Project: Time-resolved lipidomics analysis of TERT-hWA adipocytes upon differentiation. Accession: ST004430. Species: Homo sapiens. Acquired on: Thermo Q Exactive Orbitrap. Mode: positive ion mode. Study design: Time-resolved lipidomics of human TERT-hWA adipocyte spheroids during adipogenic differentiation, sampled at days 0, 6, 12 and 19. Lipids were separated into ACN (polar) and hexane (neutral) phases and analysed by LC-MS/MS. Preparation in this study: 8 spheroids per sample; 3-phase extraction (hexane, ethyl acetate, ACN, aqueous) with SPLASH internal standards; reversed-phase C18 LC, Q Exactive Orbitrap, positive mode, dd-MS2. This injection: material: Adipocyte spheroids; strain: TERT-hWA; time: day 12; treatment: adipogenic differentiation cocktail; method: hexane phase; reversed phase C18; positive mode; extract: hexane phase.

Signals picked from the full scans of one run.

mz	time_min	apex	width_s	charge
836.6759	20.58	1.7e5	16	-
823.4277	20.58	1.7e5	16	-
600.4685	20.58	1.5e5	787	-
269.1747	20.58	1.3e5	21	-
832.7781	20.58	1.1e5	13	-
290.2841	20.58	1.0e5	27	-
322.1859	20.58	7.5e4	51	-
1031.6735	20.62	3.8e5	19	1
610.5410	20.62	2.9e5	43	1
313.2737	20.62	2.3e5	228	-
300.2169	20.62	9.4e4	229	-
690.6173	20.62	8.3e4	16	-
298.2459	20.62	7.8e4	27	-
953.6553	20.67	1.5e5	16	-
848.9016	20.67	1.4e5	13	-
333.3000	20.67	1.1e5	810	-
253.2164	20.67	1.0e5	728	-
351.3300	20.67	1.0e5	376	-
612.5555	20.67	1.0e5	27	-
283.2264	20.67	7.3e4	32	-
894.7583	20.71	2.6e5	32	1
381.3403	20.71	9.1e4	24	-
439.3828	20.76	1.7e5	1149	-
563.3692	20.76	6.7e4	19	-
893.7580	20.80	2.9e5	32	-
772.2745	20.80	7.0e4	24	-
978.8470	20.85	1.5e5	35	1
811.7169	20.85	1.1e5	13	-
271.2270	20.85	9.5e4	707	-
708.5114	20.85	6.8e4	27	-
378.9002	20.85	6.8e4	35	-
883.7153	20.89	4.0e5	19	1
947.7473	20.89	1.8e5	13	-
760.8228	20.89	1.5e5	341	-
839.7108	20.89	9.2e4	24	-
411.1720	20.89	8.0e4	98	-
270.9777	20.89	6.0e4	21	-
895.7112	20.93	3.4e5	19	-
815.7110	20.93	2.8e5	16	1
702.8642	20.93	2.0e5	312	-
412.8531	20.93	9.8e4	37	-
815.6529	20.93	9.2e4	19	-
284.9930	20.93	8.0e4	24	-
684.8043	20.93	6.3e4	21	-
841.6678	20.98	3.0e5	27	1
780.7438	20.98	1.8e5	16	1
437.8754	20.98	1.3e5	35	-
302.1443	20.98	1.1e5	35	-
750.7949	20.98	8.4e4	27	-
441.2973	20.98	7.8e4	19	-
646.4592	20.98	5.9e4	27	-
651.8669	20.98	5.8e4	21	-
857.6995	21.02	3.2e5	19	1
940.8328	21.02	2.3e5	24	1
344.8656	21.02	1.0e5	29	-
255.0584	21.02	9.1e4	16	-
560.4235	21.02	8.9e4	617	-
480.8410	21.02	8.3e4	21	-
286.9070	21.02	8.0e4	27	-
573.8497	21.02	7.1e4	13	-
616.8147	21.02	6.7e4	16	-
615.4874	21.02	6.3e4	16	-
251.1639	21.02	6.1e4	13	-
957.7881	21.07	1.3e5	24	-
505.8630	21.07	8.7e4	24	-
569.4325	21.07	8.1e4	13	-
274.8812	21.07	7.4e4	24	-
272.9411	21.07	7.1e4	29	-
975.7582	21.11	2.9e5	19	1
972.8956	21.11	2.6e5	19	1
902.8896	21.11	2.4e5	19	1
944.8630	21.11	2.2e5	19	1
546.8311	21.11	1.2e5	27	-
515.8916	21.11	1.1e5	37	-
614.8188	21.11	1.0e5	29	-
429.2398	21.11	1.0e5	16	-
431.9171	21.11	8.3e4	19	-
867.6804	21.11	7.8e4	19	-
1043.7450	21.11	7.7e4	11	-
335.2209	21.11	7.3e4	35	-
366.2635	21.11	6.8e4	16	-
479.3927	21.11	6.0e4	16	-
933.7877	21.16	3.3e5	21	1
959.8813	21.16	1.7e5	29	-
294.1550	21.16	1.5e5	794	-
682.8064	21.16	9.1e4	29	-
372.0660	21.16	7.8e4	37	-
281.1649	21.16	7.4e4	45	-
902.7229	21.20	3.1e5	21	1
902.7428	21.20	2.3e5	19	1
965.7327	21.20	9.9e4	11	-
273.1389	21.20	8.9e4	757	-
919.7732	21.20	8.8e4	27	-
422.2899	21.25	7.8e4	37	-
443.3340	21.25	5.4e4	16	-
483.4092	21.29	1.5e5	1076	-
1153.7039	21.29	1.2e5	16	1
881.8448	21.29	9.8e4	16	-
939.7137	21.33	4.2e5	19	-
1017.7327	21.33	3.6e5	19	1
992.8871	21.33	2.6e5	19	1
941.7158	21.33	2.4e5	29	1
966.7342	21.33	2.0e5	24	1
1007.7054	21.33	1.2e5	16	1
583.3770	21.33	1.2e5	56	-
772.2729	21.33	8.0e4	16	-
838.8385	21.33	7.9e4	53	-
319.2841	21.33	7.6e4	32	-
1143.6789	21.33	7.5e4	13	-
271.1525	21.33	6.1e4	56	-
304.2995	21.33	5.9e4	16	-
1085.7192	21.38	3.3e5	19	1
859.7749	21.38	3.2e5	19	-
1075.6874	21.38	1.6e5	19	1
980.8566	21.38	1.4e5	53	1
877.0418	21.38	1.2e5	13	-
878.9222	21.38	1.1e5	13	-
274.1645	21.38	5.7e4	24	-
832.7769	21.42	2.0e5	21	-
328.2478	21.42	8.8e4	80	-
339.2889	21.42	7.0e4	16	-
330.2636	21.42	6.0e4	16	-
557.4452	21.42	5.4e4	13	-
460.3059	21.47	6.1e4	37	-
400.2328	21.47	5.9e4	51	-
940.7177	21.51	3.0e5	32	-
860.8074	21.51	1.8e5	13	1
379.2515	21.51	7.3e4	27	-
913.6989	21.56	3.7e5	19	1
881.8255	21.56	3.6e5	43	-
361.2223	21.56	3.5e5	878	-
991.7150	21.56	2.9e5	21	1
1049.6736	21.56	1.4e5	16	-
759.2232	21.56	1.3e5	715	-
981.6870	21.56	1.2e5	16	-
255.1957	21.56	1.1e5	894	-
855.7920	21.56	1.0e5	11	-
385.7749	21.56	9.7e4	16	-
773.2741	21.56	7.5e4	24	-
516.4261	21.56	6.9e4	51	-
833.7588	21.60	3.8e5	16	-
1059.7034	21.60	2.4e5	21	1
850.6527	21.60	2.3e5	21	1
966.8692	21.60	2.2e5	19	1
850.9431	21.60	1.9e5	16	-
1127.6914	21.60	1.3e5	16	1
286.2379	21.60	1.1e5	585	-
850.9673	21.60	1.1e5	11	1
352.3060	21.60	1.1e5	784	-
368.4250	21.60	6.7e4	21	-
268.2120	21.64	2.1e5	696	-
942.8470	21.64	1.2e5	29	1
855.6718	21.64	1.1e5	13	-
409.3724	21.64	9.5e4	715	-
272.2583	21.64	7.1e4	29	-
921.7902	21.69	1.0e5	29	1
989.8335	21.69	9.3e4	13	-
295.2115	21.69	6.7e4	32	-
362.2256	21.69	6.5e4	37	-
286.2013	21.69	6.3e4	16	-
772.2746	21.73	7.8e4	651	-
626.2353	21.73	7.3e4	29	-
262.0501	21.73	6.4e4	29	-
272.2219	21.73	5.5e4	29	-
290.2845	21.78	7.4e4	375	-
332.9989	21.78	6.7e4	35	-
293.2102	21.78	6.5e4	40	-
894.8471	21.82	4.4e5	19	1
839.7466	21.82	1.5e5	19	1
887.6833	21.82	1.3e5	13	-
965.6978	21.82	1.2e5	11	-
867.7406	21.82	8.6e4	32	-
284.2219	21.82	5.8e4	19	-
274.1710	21.82	5.6e4	37	-
895.7716	21.87	4.4e5	24	1
963.8200	21.87	9.9e4	21	-
612.5563	21.87	9.4e4	51	-
414.1829	21.87	7.5e4	24	-
646.4599	21.87	6.8e4	29	-
911.7450	21.87	6.5e4	13	-
322.1859	21.91	9.0e4	45	-
378.9007	21.91	6.9e4	261	-
257.0993	21.91	5.7e4	16	-
406.2796	21.91	5.5e4	35	-
626.8450	21.95	8.9e4	354	-
422.3264	21.95	7.2e4	37	-
843.7409	22.00	2.7e5	19	1
750.7945	22.00	9.2e4	298	-
358.2502	22.00	7.3e4	29	-
808.7767	22.04	4.3e5	16	1
813.7318	22.04	1.9e5	16	1
416.3740	22.04	8.7e4	429	-
374.0629	22.04	8.7e4	21	-
685.4360	22.04	7.2e4	24	-
299.1465	22.04	6.2e4	24	-
951.7782	22.09	3.5e5	16	1
801.6949	22.09	2.0e5	83	-
576.5353	22.09	1.9e5	37	-
885.7311	22.09	1.1e5	27	-
317.1149	22.09	8.9e4	21	-
351.0993	22.09	8.9e4	19	-
841.7249	22.09	8.4e4	13	-
372.0658	22.09	8.0e4	32	-
462.1472	22.09	7.9e4	173	-
271.1152	22.09	6.4e4	13	-
638.6569	22.09	5.8e4	24	-
843.6839	22.13	3.1e5	32	1
961.8205	22.13	2.1e5	24	1
255.0587	22.13	2.0e5	19	-
895.7150	22.13	8.2e4	21	-
570.4368	22.13	7.9e4	13	-
437.3458	22.18	1.4e5	48	-
380.2794	22.18	1.1e5	85	-
269.1361	22.18	7.2e4	29	-
450.3577	22.18	7.0e4	32	-
694.8329	22.18	6.8e4	264	-
933.8632	22.22	4.4e5	32	-
431.9178	22.22	8.8e4	322	-
974.9138	22.22	8.5e4	13	-
291.1935	22.22	5.5e4	27	-
269.2104	22.26	1.9e5	747	-
982.8794	22.26	1.6e5	35	1
480.8414	22.26	1.5e5	312	-
988.9268	22.26	1.5e5	21	1
548.8290	22.26	1.3e5	296	-
558.8577	22.26	1.2e5	298	-
905.7606	22.26	1.0e5	45	-
1100.9795	22.26	7.4e4	24	-
818.7815	22.26	6.6e4	146	-
538.8003	22.26	6.6e4	51	-
328.2483	22.26	6.6e4	103	-
330.9003	22.26	6.2e4	21	-
447.3475	22.31	3.2e5	659	1
378.2490	22.31	3.1e5	942	-
634.8768	22.31	2.8e5	317	-
562.3663	22.31	2.0e5	902	1
292.2848	22.31	1.3e5	720	-
386.1518	22.31	1.1e5	715	-
616.8162	22.31	1.0e5	301	-
344.1047	22.31	8.9e4	725	-
651.8676	22.31	8.2e4	296	-
793.7106	22.31	7.3e4	21	-
563.8223	22.31	6.7e4	290	-
531.4780	22.31	6.4e4	29	-
317.3048	22.31	5.9e4	24	-
386.3783	22.35	4.1e5	16	1
556.8607	22.35	3.5e5	301	-
624.8482	22.35	2.9e5	301	-
330.2195	22.35	2.8e5	728	-
388.3426	22.35	2.5e5	707	-
696.6073	22.35	2.1e5	24	1
681.4843	22.35	2.0e5	423	-
546.8320	22.35	1.8e5	301	-
257.2266	22.35	1.7e5	13	-
403.2330	22.35	1.4e5	667	-
668.6353	22.35	1.3e5	13	-
658.6518	22.35	1.3e5	13	-
259.2421	22.35	1.3e5	13	-
287.2733	22.35	1.3e5	11	-
270.2794	22.35	1.2e5	715	-
679.6269	22.35	1.0e5	13	-
573.8508	22.35	1.0e5	301	-
536.8036	22.35	7.0e4	290	-
422.2899	22.35	6.5e4	16	-
604.7901	22.35	5.4e4	27	-
566.8894	22.40	4.2e5	352	-
283.2634	22.40	3.8e5	802	-
422.8822	22.40	2.2e5	320	-
692.8356	22.40	2.1e5	349	-
255.2321	22.40	2.0e5	723	-
703.7096	22.40	1.8e5	21	1
477.3329	22.40	1.2e5	221	-
684.8040	22.40	1.1e5	251	-
587.5487	22.40	1.0e5	105	-
363.9301	22.40	9.7e4	346	-
402.8248	22.40	9.3e4	630	-
264.9286	22.40	7.0e4	179	-
888.8387	22.44	1.7e5	13	1
583.8796	22.44	1.6e5	317	-
770.8516	22.44	1.3e5	278	-
860.8074	22.44	1.3e5	16	-
283.2264	22.44	8.1e4	656	-
615.4883	22.44	6.0e4	24	-
277.1419	22.44	5.9e4	35	-
944.8640	22.49	2.2e5	24	1
298.3471	22.49	1.1e5	736	-
709.8261	22.49	7.0e4	285	-
368.4252	22.49	5.7e4	27	-
298.2458	22.49	5.5e4	30	-
358.2013	22.53	1.8e5	251	-
490.8699	22.53	1.6e5	314	-
641.8386	22.53	8.4e4	298	-
383.3312	22.53	7.6e4	52	-
962.9106	22.57	1.9e5	19	1
614.8194	22.57	1.3e5	312	-
605.5508	22.57	6.6e4	16	-
429.2617	22.57	6.3e4	104	-
420.9683	22.57	6.2e4	51	-
478.1787	22.57	6.0e4	21	-
358.2509	22.57	5.3e4	76	-
878.7292	22.62	1.3e5	13	-
948.8957	22.62	1.1e5	16	-
878.7464	22.62	1.0e5	16	-
559.5178	22.62	9.3e4	78	-
838.8398	22.62	7.4e4	219	-
442.3029	22.62	6.3e4	11	-
892.8333	22.66	2.8e5	41	1
828.8115	22.66	8.6e4	243	-
393.2985	22.71	1.5e5	253	-
400.2336	22.71	6.3e4	106	-
464.3742	22.75	2.0e5	659	-
862.8236	22.75	2.0e5	22	1
867.7788	22.75	1.1e5	16	-
372.0664	22.75	8.7e4	259	-
923.8060	22.75	8.3e4	24	1
322.1865	22.75	6.5e4	516	-
897.7888	22.75	6.5e4	33	-
446.8884	22.85	6.3e4	55	-
324.2173	22.89	3.2e5	240	1
936.8954	22.89	9.8e4	14	-
894.8436	22.89	7.2e4	35	-
551.5025	22.89	6.4e4	13	-
984.8967	22.93	3.4e5	27	1
979.8106	22.93	1.7e5	19	1
989.8522	22.93	1.2e5	25	1
332.2797	22.93	8.6e4	733	-
414.1837	22.93	5.7e4	144	-
836.8081	22.98	2.9e5	19	1
866.8180	22.98	1.5e5	27	1
841.7635	22.98	1.4e5	16	1
374.0634	22.98	6.9e4	229	-
429.2408	23.07	2.3e5	256	-
961.8949	23.07	1.5e5	33	1
465.3777	23.07	6.9e4	603	-
719.8552	23.07	5.6e4	63	-
666.6881	23.07	4.7e4	16	-
953.7945	23.12	2.6e5	22	1
351.0997	23.12	1.1e5	248	-
261.1311	23.12	8.2e4	368	-
443.3348	23.12	7.4e4	468	-
1016.9588	23.12	6.4e4	14	-
604.7907	23.12	5.8e4	237	-
355.2822	23.12	5.2e4	27	-
305.1725	23.12	4.8e4	57	-
810.7926	23.26	9.5e4	14	-
1102.9964	23.26	6.7e4	14	-
612.8799	23.30	5.3e4	25	-
267.2321	23.30	5.2e4	30	-
916.8712	23.35	1.6e5	16	1
972.8971	23.35	1.1e5	19	1
921.8264	23.35	7.9e4	11	-
341.1577	23.35	4.6e4	16	-
422.3268	23.39	1.0e5	603	-
368.2921	23.39	6.0e4	84	-
295.1519	23.39	4.7e4	14	-
276.2174	23.39	4.5e4	41	-
317.1153	23.44	1.3e5	264	-
896.8012	23.44	5.6e4	46	-
577.5395	23.48	7.1e4	269	-
439.8726	23.48	5.2e4	33	-
311.2209	23.48	5.0e4	35	-
515.8924	23.53	1.4e5	309	-
317.1942	23.53	5.7e4	183	-
464.2932	23.53	5.1e4	38	-
946.8811	23.57	1.4e5	27	1
927.7794	23.57	1.2e5	19	1
359.2053	23.57	4.8e4	22	-
890.8556	23.62	6.9e4	22	-
615.4880	23.62	5.5e4	114	-
262.1654	23.62	5.4e4	25	-
631.8100	23.62	5.1e4	92	-
321.2058	23.66	5.4e4	49	-
338.2325	23.66	5.3e4	27	-
686.4403	23.76	6.2e4	30	-
310.9133	23.76	5.1e4	27	-
991.8681	23.80	3.9e5	19	1
1007.8417	23.80	9.2e4	16	-
1012.9283	23.80	8.7e4	27	1
278.2694	23.80	4.9e4	79	-
885.7901	23.85	2.1e5	19	1
349.2370	23.85	4.4e4	19	-
268.1992	23.89	5.1e4	87	-
920.8654	23.94	7.0e4	38	-
481.2849	23.94	5.7e4	93	-
402.3582	23.94	5.2e4	22	-
981.8249	23.98	1.5e5	22	1
336.5681	23.98	6.9e4	55	-
583.3785	23.98	6.1e4	49	-
751.5631	23.98	5.2e4	87	-
330.2641	23.98	4.9e4	25	-
519.3609	24.03	5.3e4	38	-
606.7879	24.03	5.1e4	156	-
295.1518	24.03	5.0e4	36	-
672.7784	24.03	4.9e4	35	-
777.8134	24.03	4.7e4	25	-
446.8883	24.07	5.1e4	103	-
682.8070	24.12	1.1e5	309	-
368.2648	24.12	4.9e4	68	-
300.2537	24.12	4.8e4	41	-
480.1588	24.17	5.2e4	43	-
